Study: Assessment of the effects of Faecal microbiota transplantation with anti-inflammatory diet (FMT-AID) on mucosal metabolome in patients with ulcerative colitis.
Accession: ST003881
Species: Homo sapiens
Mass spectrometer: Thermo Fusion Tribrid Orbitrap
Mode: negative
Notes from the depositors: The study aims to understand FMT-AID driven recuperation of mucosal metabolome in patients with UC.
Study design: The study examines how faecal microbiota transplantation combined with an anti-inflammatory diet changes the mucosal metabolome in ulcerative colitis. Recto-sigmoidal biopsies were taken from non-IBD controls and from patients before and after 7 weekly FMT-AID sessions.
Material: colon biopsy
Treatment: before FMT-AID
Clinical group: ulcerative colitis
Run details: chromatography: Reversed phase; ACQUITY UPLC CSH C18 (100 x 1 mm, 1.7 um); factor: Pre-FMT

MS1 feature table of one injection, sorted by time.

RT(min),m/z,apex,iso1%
10.87,335.236,2.4e5,-
10.87,544.267,1.4e5,23
10.87,435.235,9.7e4,-
10.87,836.774,6.9e4,-
10.87,382.182,5.0e4,-
10.87,576.205,4.7e4,-
10.87,311.158,3.9e4,-
10.87,297.143,3.5e4,-
10.87,445.333,3.5e4,-
10.87,284.224,3.0e4,-
10.87,630.389,2.2e4,-
10.87,285.127,2.0e4,-
10.87,123.009,1.6e4,-
10.90,399.185,1.9e5,21
10.90,594.283,9.4e4,42
10.90,265.157,9.0e4,-
10.90,115.923,6.9e4,-
10.90,299.268,4.9e4,-
10.90,727.419,3.1e4,-
10.90,311.183,2.1e4,-
10.93,552.332,1.2e5,-
10.93,621.523,4.2e4,37
10.93,315.254,3.9e4,-
10.93,650.460,3.7e4,-
10.93,277.123,2.0e4,-
10.93,419.240,1.8e4,-
10.93,337.185,1.8e4,-
10.96,558.467,1.8e5,31
10.96,820.779,1.8e5,57
10.96,585.486,1.6e5,34
10.96,340.204,1.5e5,-
10.96,329.270,1.3e5,18
10.96,654.442,1.3e5,46
10.96,275.169,7.6e4,-
10.96,539.433,6.8e4,35
10.96,537.417,5.6e4,35
10.96,116.930,4.5e4,-
10.96,249.186,4.4e4,-
10.96,297.163,4.4e4,-
10.96,295.138,4.3e4,-
10.96,567.537,3.9e4,-
10.96,319.192,3.4e4,-
10.96,112.052,3.2e4,-
10.96,522.394,3.1e4,-
10.96,435.289,3.1e4,-
10.96,536.506,3.0e4,-
10.96,311.179,2.9e4,-
10.96,507.370,2.2e4,-
10.96,734.536,2.0e4,-
10.96,412.193,1.9e4,-
10.96,297.167,1.8e4,-
10.96,448.344,1.7e4,-
10.99,744.565,2.5e5,40
10.99,377.274,2.1e5,18
10.99,617.419,1.2e5,39
10.99,818.763,9.2e4,57
10.99,381.196,9.0e4,-
10.99,762.510,6.6e4,55
10.99,431.196,6.5e4,-
10.99,720.499,6.3e4,44
10.99,129.976,5.5e4,-
10.99,311.180,4.5e4,-
10.99,806.763,4.4e4,-
10.99,339.255,4.3e4,-
10.99,328.250,4.0e4,-
10.99,451.284,3.9e4,-
10.99,659.515,3.7e4,-
10.99,168.030,3.6e4,-
10.99,498.356,3.1e4,-
10.99,619.507,2.9e4,-
10.99,433.191,2.8e4,-
10.99,398.214,2.8e4,-
10.99,589.481,2.7e4,-
10.99,736.495,2.4e4,-
10.99,112.987,1.9e4,-
10.99,714.511,1.7e4,-
10.99,640.517,1.7e4,-
11.02,485.282,1.6e5,23
11.02,512.301,1.2e5,26
11.02,415.282,7.5e4,27
11.02,581.256,6.5e4,-
11.02,412.344,5.8e4,-
11.02,566.480,3.8e4,-
11.02,712.494,3.4e4,-
11.02,283.109,2.8e4,-
11.02,389.271,2.1e4,-
11.02,534.491,1.7e4,-
11.05,530.303,2.9e5,25
11.05,480.311,1.2e5,30
11.05,626.278,8.5e4,-
11.05,645.450,8.3e4,36
11.05,325.239,7.4e4,-
11.05,398.328,7.4e4,-
11.05,557.322,6.7e4,-
11.05,325.275,6.3e4,-
11.05,349.275,5.9e4,-
11.05,676.307,5.2e4,-
11.05,373.276,2.2e4,-
11.07,590.348,1.6e5,25
11.07,465.360,2.2e4,-
11.10,552.205,1.6e5,-
11.10,365.271,1.1e5,-
11.10,467.375,1.0e5,32
11.10,166.999,6.0e4,-
11.10,117.019,5.0e4,-
11.10,113.070,5.0e4,-
11.10,557.459,3.3e4,-
11.10,653.407,3.2e4,-
11.10,113.071,3.1e4,-
11.10,463.344,2.7e4,-
11.10,166.015,2.2e4,-
11.10,165.019,1.7e4,-
11.13,494.363,2.0e5,23
11.13,358.253,1.8e5,-
11.13,313.275,1.2e5,-
11.13,339.216,9.7e4,-
11.13,519.253,9.4e4,-
11.13,588.478,8.2e4,-
11.13,371.154,8.1e4,-
11.13,452.295,8.1e4,46
11.13,379.180,7.9e4,-
11.13,513.324,6.5e4,-
11.13,354.151,6.3e4,-
11.13,429.180,4.8e4,-
11.13,691.400,4.4e4,-
11.13,553.399,3.8e4,-
11.13,327.291,3.0e4,-
11.13,311.259,2.9e4,-
11.13,383.297,2.5e4,-
11.13,521.250,2.4e4,-
11.13,433.273,2.3e4,-
11.13,309.171,1.7e4,-
11.16,421.297,2.5e5,26
11.16,349.237,2.0e5,18
11.16,655.423,1.4e5,44
11.16,249.150,1.3e5,13
11.16,550.425,9.0e4,37
11.16,393.279,6.7e4,-
11.16,397.308,4.3e4,-
11.16,397.170,4.0e4,-
11.16,684.453,3.2e4,-
11.16,375.291,2.8e4,-
11.16,590.474,2.2e4,-
11.19,556.496,2.2e5,36
11.19,423.276,2.2e5,25
11.19,77.271,1.8e5,-
11.19,77.381,1.7e5,-
11.19,717.411,1.1e5,49
11.19,403.307,7.3e4,-
11.19,596.299,6.7e4,-
11.19,596.491,4.1e4,-
11.19,491.360,3.8e4,-
11.19,194.046,3.1e4,-
11.19,180.030,2.7e4,-
11.19,727.418,2.2e4,-
11.22,634.335,1.8e5,27
11.22,399.276,1.2e5,-
11.22,506.326,5.5e4,-
11.24,478.315,1.5e5,-
11.24,448.284,1.4e5,21
11.24,478.272,1.3e5,41
11.24,556.319,1.1e5,-
11.24,652.294,4.5e4,-
11.24,239.060,3.6e4,-
11.24,511.401,2.5e4,-
11.27,614.270,5.3e4,-
11.27,119.573,4.6e4,-
11.27,173.468,4.2e4,-
11.27,119.575,3.2e4,-
11.27,447.348,2.9e4,-
11.27,437.327,2.5e4,-
11.27,439.253,2.5e4,-
11.30,361.216,2.3e5,19
11.30,429.298,9.4e4,24
11.30,564.345,4.9e4,-
11.30,342.266,4.5e4,-
11.30,333.221,3.9e4,-
11.30,494.290,3.6e4,-
11.30,462.300,3.6e4,-
11.30,615.497,3.4e4,-
11.30,461.142,2.9e4,-
11.30,115.917,2.9e4,-
11.30,411.349,2.2e4,-
11.33,297.244,2.2e5,17
11.33,546.467,1.4e5,31
11.33,100.934,1.3e5,-
11.33,616.364,1.1e5,-
11.33,413.247,8.8e4,24
11.33,434.305,7.9e4,-
11.33,399.252,7.1e4,-
11.33,383.354,5.1e4,-
11.33,152.035,4.4e4,-
11.33,449.268,3.2e4,-
11.33,183.030,2.6e4,-
11.33,381.338,2.5e4,-
11.33,514.276,2.5e4,-
11.33,586.463,2.0e4,-
11.33,325.173,1.9e4,-
11.37,524.337,2.1e5,-
11.37,802.563,1.5e5,48
11.37,642.442,1.2e5,36
11.37,437.238,1.0e5,23
11.37,389.247,6.9e4,-
11.37,299.160,6.2e4,-
11.37,130.946,5.7e4,-
11.37,407.212,4.8e4,-
11.37,574.490,4.6e4,-
11.37,451.295,4.0e4,-
11.37,353.231,3.9e4,-
11.37,555.274,2.3e4,-
11.37,297.140,1.8e4,-
11.40,554.347,2.6e5,28
11.40,136.892,2.1e5,-
11.40,436.262,1.1e5,-
11.40,116.930,5.5e4,-
11.40,314.168,4.6e4,-
11.40,116.931,3.9e4,-
11.40,325.275,3.9e4,-
11.40,131.915,3.7e4,-
11.40,341.196,3.5e4,-
11.40,259.028,3.2e4,-
11.40,422.231,2.8e4,-
11.40,102.938,2.8e4,-
11.40,321.221,2.7e4,-
11.40,115.925,2.6e4,-
11.40,178.014,2.3e4,-
11.40,639.442,2.2e4,-
11.40,591.465,2.2e4,-
11.40,162.020,2.2e4,-
11.40,137.892,2.1e4,-
11.40,570.486,2.0e4,-
11.40,379.217,2.0e4,-
11.40,132.900,2.0e4,-
11.42,486.300,1.4e5,30
11.42,572.260,9.3e4,-
11.42,312.993,8.7e4,-
11.42,437.269,8.1e4,-
11.42,109.071,7.5e4,-
11.42,494.243,6.2e4,-
11.42,135.895,6.2e4,-
11.42,521.262,5.1e4,-
11.42,109.072,4.6e4,-
11.42,300.152,3.9e4,-
11.42,311.159,3.7e4,-
11.42,297.161,3.3e4,-
11.42,493.743,3.0e4,-
11.42,242.044,2.8e4,-
11.42,341.270,2.6e4,-
11.45,227.202,2.6e5,11
11.45,409.273,2.2e5,21
11.45,118.927,1.5e5,-
11.45,325.217,1.4e5,-
11.45,468.310,1.3e5,33
11.45,359.035,1.3e5,18
11.45,478.331,1.2e5,-
11.45,293.180,8.7e4,-
11.45,309.153,8.4e4,18
11.45,313.176,8.3e4,-
11.45,257.228,6.8e4,-
11.45,534.282,5.6e4,-
11.45,375.133,3.8e4,-
11.45,297.144,3.7e4,-
11.45,263.166,3.4e4,-
11.45,325.133,3.0e4,-
11.45,666.515,2.9e4,-
11.45,652.500,2.9e4,-
11.45,130.941,2.7e4,-
11.45,339.254,2.4e4,-
11.45,341.207,1.7e4,-
11.45,180.033,1.7e4,-
11.48,419.302,2.7e5,27
11.48,114.934,2.7e5,-
11.48,98.939,2.5e5,-
11.48,313.165,2.5e5,-
11.48,133.923,1.7e5,-
11.48,102.932,1.6e5,-
11.48,327.291,1.3e5,22
11.48,459.222,1.1e5,26
11.48,421.227,1.0e5,-
11.48,110.976,9.8e4,-
11.48,365.247,9.7e4,-
11.48,427.180,9.7e4,-
11.48,354.151,9.4e4,-
11.48,483.274,8.5e4,27
11.48,337.312,7.9e4,26
11.48,353.201,7.9e4,-
11.48,173.467,5.3e4,-
11.48,182.046,4.2e4,-
11.48,686.468,3.8e4,51
11.48,426.227,3.7e4,-
11.48,295.189,3.5e4,-
11.48,516.346,3.3e4,-
11.48,449.150,2.9e4,-
11.48,486.290,2.7e4,-
11.48,617.512,2.5e4,-
11.48,214.049,2.4e4,-
11.48,520.378,2.4e4,-
11.48,114.056,2.3e4,-
11.48,355.196,2.2e4,-
11.48,355.286,2.2e4,-
11.48,441.253,2.0e4,-
11.48,97.931,1.9e4,-
11.48,291.164,1.8e4,-
11.51,508.342,2.6e5,28
11.51,738.510,2.1e5,43
11.51,714.509,1.4e5,39
11.51,556.496,1.3e5,-
11.51,172.991,1.3e5,-
11.51,309.175,1.3e5,18
11.51,339.215,1.2e5,-
11.51,509.289,1.1e5,23
11.51,230.997,1.1e5,-
11.51,752.547,9.7e4,49
11.51,375.276,9.4e4,-
11.51,283.138,8.7e4,-
11.51,789.226,7.8e4,39
11.51,425.292,7.8e4,-
11.51,117.936,7.8e4,-
11.51,826.562,7.7e4,-
11.51,395.242,7.1e4,-
11.51,345.205,6.2e4,-
11.51,590.493,5.5e4,46
11.51,572.298,4.9e4,-
11.51,397.227,4.8e4,-
11.51,750.531,4.8e4,41
11.51,531.274,4.6e4,-
11.51,130.941,4.6e4,-
11.51,327.192,4.5e4,-
11.51,134.922,4.1e4,-
11.51,427.283,3.9e4,-
11.51,408.216,3.6e4,-
11.51,130.929,3.6e4,-
11.51,341.180,3.6e4,-
11.51,367.244,3.5e4,-
11.51,779.566,3.5e4,-
11.51,493.295,3.3e4,-
11.51,392.209,3.1e4,-
11.51,568.496,3.1e4,-
11.51,511.305,2.8e4,-
11.51,199.007,2.8e4,-
11.51,720.270,2.6e4,-
11.51,183.012,1.9e4,-
11.51,498.291,1.8e4,-
11.51,489.286,1.7e4,-
11.54,115.922,2.6e5,-
11.54,377.274,1.8e5,17
11.54,580.496,1.7e5,-
11.54,600.522,1.3e5,40
11.54,548.409,8.1e4,32
11.54,355.159,7.8e4,-
11.54,506.287,7.4e4,-
11.54,115.924,6.1e4,-
11.54,550.352,4.9e4,-
11.54,100.935,4.7e4,-
11.54,716.569,3.8e4,-
11.54,269.249,3.6e4,-
11.54,157.012,3.3e4,-
11.54,345.102,3.2e4,-
11.54,445.329,2.5e4,-
11.54,553.496,2.5e4,-
11.54,583.515,2.3e4,-
11.54,392.293,2.2e4,-
11.54,747.520,1.7e4,-
11.54,269.131,1.7e4,-
11.54,229.054,1.6e4,-
11.57,369.174,1.8e5,13
11.57,373.275,1.6e5,-
11.57,419.281,5.1e4,-
11.57,369.211,4.9e4,-
11.57,585.330,3.6e4,52
11.57,398.213,1.8e4,-
11.60,360.268,1.0e5,-
11.60,568.363,8.8e4,30
11.60,580.363,7.0e4,-
11.60,387.287,6.3e4,-
11.60,443.248,5.5e4,-
11.60,410.328,4.0e4,-
11.60,115.575,3.0e4,-
11.63,562.225,1.2e5,29
11.63,598.275,6.5e4,-
11.63,520.258,3.7e4,-
11.63,592.258,3.6e4,-
11.66,492.310,2.6e5,24
11.66,514.276,8.3e4,36
11.66,548.298,7.1e4,-
11.66,805.221,6.7e4,45
11.66,407.190,5.7e4,-
11.66,494.326,4.7e4,-
11.66,719.275,3.8e4,-
11.66,774.530,1.9e4,-
11.69,253.217,2.8e5,16
11.69,401.149,7.1e4,-
11.69,530.326,6.4e4,26
11.69,321.205,5.8e4,-
11.69,307.265,4.9e4,-
11.69,297.145,3.6e4,-
11.69,827.566,3.4e4,-
11.69,403.144,3.0e4,-
11.69,672.506,2.9e4,-
11.69,351.149,2.5e4,-
